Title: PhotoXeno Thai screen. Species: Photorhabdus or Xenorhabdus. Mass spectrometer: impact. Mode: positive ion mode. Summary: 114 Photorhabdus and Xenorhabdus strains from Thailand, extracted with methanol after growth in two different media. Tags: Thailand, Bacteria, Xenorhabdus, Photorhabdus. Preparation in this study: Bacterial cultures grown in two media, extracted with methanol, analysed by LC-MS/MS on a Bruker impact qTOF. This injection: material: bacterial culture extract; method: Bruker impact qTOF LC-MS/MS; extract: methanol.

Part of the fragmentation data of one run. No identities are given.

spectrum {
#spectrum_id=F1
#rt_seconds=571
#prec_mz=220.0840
Ion m/z | Rel. Int.
---: | ---:
115.0530 | 337
165.0699 | 1362
189.0696 | 2004
190.0770 | 1644
191.0853 | 10000
192.0912 | 3120
193.0961 | 491
202.0775 | 263
}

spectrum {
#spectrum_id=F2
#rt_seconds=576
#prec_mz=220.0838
Ion m/z | Rel. Int.
---: | ---:
115.0532 | 255
165.0701 | 1014
189.0698 | 1287
190.0770 | 1168
191.0853 | 10000
192.0917 | 3450
193.0964 | 527
220.0874 | 257
}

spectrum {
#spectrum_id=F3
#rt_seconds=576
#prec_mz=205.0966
Ion m/z | Rel. Int.
---: | ---:
127.0531 | 3430
128.0604 | 2224
155.0599 | 5342
165.0700 | 1296
178.0774 | 2434
189.0695 | 3643
190.0774 | 5112
202.0777 | 8149
203.0849 | 10000
205.1006 | 6768
}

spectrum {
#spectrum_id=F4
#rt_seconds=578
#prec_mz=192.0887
Ion m/z | Rel. Int.
---: | ---:
107.0471 | 398
115.0531 | 687
135.0440 | 404
152.0615 | 499
164.1092 | 404
165.0700 | 3981
188.0626 | 450
189.0698 | 7465
190.0768 | 4430
192.0921 | 10000
}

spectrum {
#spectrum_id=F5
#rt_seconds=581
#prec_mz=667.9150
Ion m/z | Rel. Int.
---: | ---:
129.1023 | 1758
186.1486 | 1694
253.1547 | 4194
271.1653 | 2817
342.2386 | 4736
370.2330 | 10000
371.2377 | 2563
483.3169 | 7085
561.3450 | 1613
561.8500 | 1658
}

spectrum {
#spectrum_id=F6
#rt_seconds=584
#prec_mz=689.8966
Ion m/z | Rel. Int.
---: | ---:
132.1016 | 922
133.0858 | 864
352.2449 | 8467
353.2508 | 997
364.2460 | 10000
365.2487 | 1550
413.2682 | 771
686.8878 | 1609
687.3948 | 1727
689.9009 | 3101
}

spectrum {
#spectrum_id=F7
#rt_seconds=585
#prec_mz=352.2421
Ion m/z | Rel. Int.
---: | ---:
154.0833 | 615
189.0564 | 147
192.0912 | 267
205.1005 | 312
220.0893 | 850
221.0884 | 147
235.1093 | 309
239.1610 | 2681
240.1645 | 258
352.2458 | 10000
}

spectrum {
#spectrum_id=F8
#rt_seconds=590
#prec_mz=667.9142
Ion m/z | Rel. Int.
---: | ---:
129.1007 | 1849
214.1433 | 2803
253.1544 | 2600
329.1830 | 1866
342.2394 | 4360
370.2344 | 10000
371.2368 | 1748
483.3173 | 6133
561.3509 | 2939
561.8522 | 1580
}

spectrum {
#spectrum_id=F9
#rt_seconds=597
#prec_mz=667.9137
Ion m/z | Rel. Int.
---: | ---:
143.1170 | 3374
186.1487 | 2177
187.1066 | 4219
196.1331 | 2722
267.1701 | 10000
268.1742 | 1774
285.1805 | 5137
329.1826 | 2119
356.2528 | 3835
384.2485 | 7480
}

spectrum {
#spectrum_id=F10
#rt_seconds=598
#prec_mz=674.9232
Ion m/z | Rel. Int.
---: | ---:
143.1165 | 2017
187.1073 | 2357
196.1328 | 4392
214.1444 | 2067
267.1701 | 10000
268.1734 | 1777
285.1813 | 4927
329.1820 | 1544
356.2544 | 1865
384.2470 | 4265
}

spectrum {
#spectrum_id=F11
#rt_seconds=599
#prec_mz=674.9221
Ion m/z | Rel. Int.
---: | ---:
143.1169 | 1873
187.1072 | 2307
196.1331 | 4302
214.1435 | 1866
267.1703 | 10000
268.1717 | 2255
285.1807 | 2969
356.2538 | 3149
384.2490 | 8774
497.3350 | 2120
}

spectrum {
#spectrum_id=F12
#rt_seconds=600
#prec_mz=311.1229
Ion m/z | Rel. Int.
---: | ---:
136.9733 | 3801
142.9374 | 10000
154.9852 | 1423
175.0328 | 1849
185.0000 | 651
208.0611 | 712
209.1179 | 975
220.0841 | 732
296.2937 | 712
307.2176 | 996
}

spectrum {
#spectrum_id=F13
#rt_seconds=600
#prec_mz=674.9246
Ion m/z | Rel. Int.
---: | ---:
143.1173 | 2693
187.1079 | 3323
196.1326 | 4805
253.1558 | 1509
267.1690 | 10000
285.1807 | 4336
286.1856 | 1576
329.1813 | 2522
356.2537 | 3936
384.2499 | 6416
}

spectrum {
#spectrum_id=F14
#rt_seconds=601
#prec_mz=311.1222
Ion m/z | Rel. Int.
---: | ---:
136.9735 | 2144
142.9383 | 10000
152.9433 | 1027
154.9835 | 703
170.9572 | 630
209.1188 | 847
252.2702 | 811
254.8670 | 955
296.2964 | 667
311.1241 | 4216
}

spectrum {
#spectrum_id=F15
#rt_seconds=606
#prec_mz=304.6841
Ion m/z | Rel. Int.
---: | ---:
134.9547 | 4819
136.9733 | 6475
205.1308 | 4390
244.1227 | 4460
256.1795 | 4531
265.1827 | 10000
267.1452 | 5972
287.6920 | 4963
288.1966 | 5972
296.7038 | 6045
}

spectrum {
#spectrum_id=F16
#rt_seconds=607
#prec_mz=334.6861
Ion m/z | Rel. Int.
---: | ---:
185.1651 | 1774
253.1338 | 1570
264.1658 | 1617
295.6839 | 3721
296.1831 | 2496
304.6890 | 10000
305.0995 | 1508
305.1872 | 1460
313.6933 | 3345
314.1936 | 2512
}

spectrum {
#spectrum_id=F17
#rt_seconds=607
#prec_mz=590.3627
Ion m/z | Rel. Int.
---: | ---:
175.0345 | 523
185.1625 | 671
213.1580 | 515
261.1563 | 515
311.1291 | 340
374.2442 | 680
385.1509 | 357
473.3085 | 410
564.3956 | 776
590.3666 | 10000
}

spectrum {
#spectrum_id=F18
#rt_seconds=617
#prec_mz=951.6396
Ion m/z | Rel. Int.
---: | ---:
133.0853 | 619
180.1057 | 373
357.2709 | 373
378.2599 | 629
422.2621 | 403
504.2996 | 422
608.3758 | 10000
608.4586 | 1002
609.3804 | 5156
610.3785 | 786
}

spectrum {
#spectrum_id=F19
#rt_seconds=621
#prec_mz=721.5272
Ion m/z | Rel. Int.
---: | ---:
133.0856 | 222
144.0745 | 295
253.1791 | 236
265.1731 | 231
366.2614 | 9473
367.2651 | 2205
368.2679 | 504
378.2610 | 10000
379.2647 | 2249
441.2939 | 542
}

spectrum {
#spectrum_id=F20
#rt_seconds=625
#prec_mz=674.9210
Ion m/z | Rel. Int.
---: | ---:
124.0775 | 2515
133.0852 | 3889
214.1425 | 2551
267.1693 | 6753
285.1800 | 5415
306.2397 | 4917
311.1231 | 2861
326.2408 | 2422
384.2488 | 10000
497.3364 | 4072
}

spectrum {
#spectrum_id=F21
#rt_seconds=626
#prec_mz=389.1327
Ion m/z | Rel. Int.
---: | ---:
115.0530 | 8008
116.0561 | 3740
136.9731 | 7236
149.0230 | 10000
203.0860 | 3577
259.0718 | 6748
277.0517 | 6055
287.0384 | 3984
288.0748 | 7441
389.1322 | 9106
}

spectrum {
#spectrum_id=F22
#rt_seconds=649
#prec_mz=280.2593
Ion m/z | Rel. Int.
---: | ---:
149.0220 | 2534
191.0854 | 5068
192.0930 | 10000
193.0967 | 2235
202.0783 | 1267
203.0855 | 2766
204.0923 | 1661
205.1000 | 1720
220.0884 | 10000
221.0915 | 1771
}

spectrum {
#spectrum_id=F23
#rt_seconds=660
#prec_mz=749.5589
Ion m/z | Rel. Int.
---: | ---:
102.0664 | 851
117.0898 | 1519
124.0799 | 920
133.0851 | 2313
144.0753 | 817
177.1127 | 1461
380.2779 | 6431
381.2812 | 1323
392.2758 | 10000
393.2829 | 2371
}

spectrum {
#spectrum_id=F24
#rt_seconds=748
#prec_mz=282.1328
Ion m/z | Rel. Int.
---: | ---:
215.1068 | 855
220.0886 | 883
222.1151 | 3357
223.1203 | 667
229.1230 | 1431
231.1201 | 1204
241.1232 | 1396
243.1207 | 1450
252.1257 | 10000
253.1290 | 717
}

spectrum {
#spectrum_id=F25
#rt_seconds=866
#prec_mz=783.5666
Ion m/z | Rel. Int.
---: | ---:
301.1403 | 369
393.2970 | 10000
394.3002 | 2133
395.3036 | 319
413.2654 | 5518
414.2687 | 1266
}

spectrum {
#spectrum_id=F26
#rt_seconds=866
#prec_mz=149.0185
Ion m/z | Rel. Int.
---: | ---:
98.0758 | 1694
105.9517 | 3225
110.0892 | 1421
120.0798 | 3606
121.0282 | 10000
121.9669 | 1366
123.9630 | 1421
132.0650 | 1530
133.0735 | 1366
135.1041 | 2952
}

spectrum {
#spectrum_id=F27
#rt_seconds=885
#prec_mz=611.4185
Ion m/z | Rel. Int.
---: | ---:
115.1089 | 79
135.0023 | 123
175.0347 | 189
184.8886 | 80
185.1343 | 86
226.9509 | 132
270.9765 | 88
404.9210 | 72
467.4067 | 130
611.4240 | 10000
}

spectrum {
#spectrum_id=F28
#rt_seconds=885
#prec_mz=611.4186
Ion m/z | Rel. Int.
---: | ---:
115.1113 | 94
173.1530 | 116
175.0354 | 306
184.8889 | 79
185.1333 | 94
214.1575 | 79
226.9511 | 95
270.9786 | 104
311.0093 | 87
611.4230 | 10000
}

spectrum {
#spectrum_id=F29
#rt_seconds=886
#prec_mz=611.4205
Ion m/z | Rel. Int.
---: | ---:
115.1094 | 245
173.1504 | 134
175.0346 | 127
185.1339 | 88
226.9507 | 112
311.0082 | 98
336.9348 | 83
608.5308 | 81
608.9485 | 106
611.4238 | 10000
}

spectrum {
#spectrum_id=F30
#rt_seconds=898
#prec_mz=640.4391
Ion m/z | Rel. Int.
---: | ---:
115.1093 | 141
158.9628 | 199
164.0078 | 247
175.0333 | 414
226.9516 | 208
311.0099 | 179
481.4212 | 208
601.3860 | 146
637.5383 | 228
640.4440 | 10000
}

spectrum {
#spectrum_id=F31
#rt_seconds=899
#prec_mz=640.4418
Ion m/z | Rel. Int.
---: | ---:
120.9656 | 98
164.0092 | 201
175.0372 | 157
226.9507 | 236
243.1774 | 96
503.4068 | 99
636.0717 | 128
637.9565 | 137
638.4690 | 95
640.4434 | 10000
}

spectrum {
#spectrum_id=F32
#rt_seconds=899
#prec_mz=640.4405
Ion m/z | Rel. Int.
---: | ---:
115.1093 | 176
164.0086 | 157
173.1549 | 104
214.1556 | 93
226.9496 | 257
601.3820 | 87
636.0792 | 94
637.9705 | 94
638.4620 | 86
640.4442 | 10000
}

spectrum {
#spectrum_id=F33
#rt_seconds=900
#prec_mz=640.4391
Ion m/z | Rel. Int.
---: | ---:
115.1105 | 145
164.0081 | 122
173.1532 | 81
175.0345 | 110
185.1344 | 60
214.1538 | 60
226.9513 | 146
636.0757 | 90
638.4664 | 89
640.4437 | 10000
}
